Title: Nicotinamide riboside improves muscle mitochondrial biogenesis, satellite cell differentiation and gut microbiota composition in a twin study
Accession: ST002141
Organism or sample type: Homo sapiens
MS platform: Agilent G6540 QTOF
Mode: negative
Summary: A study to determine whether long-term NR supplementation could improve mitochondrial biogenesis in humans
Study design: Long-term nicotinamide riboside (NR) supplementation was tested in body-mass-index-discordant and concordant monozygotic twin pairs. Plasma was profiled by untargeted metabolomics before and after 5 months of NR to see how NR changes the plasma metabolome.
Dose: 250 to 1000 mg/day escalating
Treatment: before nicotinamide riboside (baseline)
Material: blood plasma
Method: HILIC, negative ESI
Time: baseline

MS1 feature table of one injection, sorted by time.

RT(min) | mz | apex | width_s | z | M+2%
9.45 | 534.995 | 9.1e2 | 21 | - | -
9.45 | 346.993 | 9.0e2 | 6 | - | -
9.47 | 354.986 | 8.9e2 | 9 | - | -
9.47 | 500.997 | 8.0e2 | 7 | - | -
9.48 | 392.993 | 8.0e2 | 11 | - | -
9.48 | 584.999 | 7.9e2 | 8 | - | -
9.49 | 406.995 | 8.9e2 | 10 | - | -
9.49 | 614.993 | 8.3e2 | 8 | - | -
9.49 | 416.996 | 8.3e2 | 29 | - | -
9.49 | 474.999 | 8.2e2 | 12 | - | -
9.50 | 226.990 | 9.5e2 | 4 | - | -
9.50 | 294.985 | 9.0e2 | 20 | - | -
9.50 | 332.998 | 8.3e2 | 17 | - | -
9.50 | 542.991 | 8.0e2 | 5 | - | -
9.51 | 536.999 | 8.1e2 | 22 | - | -
9.52 | 472.998 | 8.6e2 | 19 | - | -
9.52 | 649.000 | 7.9e2 | 18 | - | -
9.54 | 390.997 | 8.4e2 | 6 | - | -
9.55 | 324.992 | 9.6e2 | 22 | - | -
9.55 | 440.997 | 9.3e2 | 15 | - | -
9.55 | 92.006 | 9.1e2 | 6 | - | -
9.55 | 382.995 | 8.3e2 | 10 | - | -
9.55 | 300.991 | 8.2e2 | 17 | - | -
9.57 | 499.001 | 8.7e2 | 9 | - | -
9.57 | 307.000 | 8.6e2 | 6 | - | -
9.57 | 500.996 | 8.5e2 | 40 | - | -
9.57 | 571.004 | 8.4e2 | 14 | - | -
9.57 | 344.989 | 7.9e2 | 9 | - | -
9.58 | 130.993 | 9.5e2 | 8 | - | -
9.59 | 681.000 | 1.0e3 | 10 | - | -
9.59 | 312.989 | 8.7e2 | 9 | - | -
9.59 | 526.995 | 8.0e2 | 7 | - | -
9.59 | 555.005 | 7.9e2 | 7 | - | -
9.63 | 336.994 | 1.0e3 | 2 | - | -
9.63 | 370.994 | 8.3e2 | 25 | - | -
9.64 | 432.995 | 9.5e2 | 12 | - | -
9.64 | 464.996 | 8.8e2 | 12 | - | -
9.66 | 440.994 | 1.1e3 | 8 | - | -
9.67 | 226.994 | 9.1e2 | 9 | - | -
9.70 | 340.996 | 8.2e2 | 8 | - | -
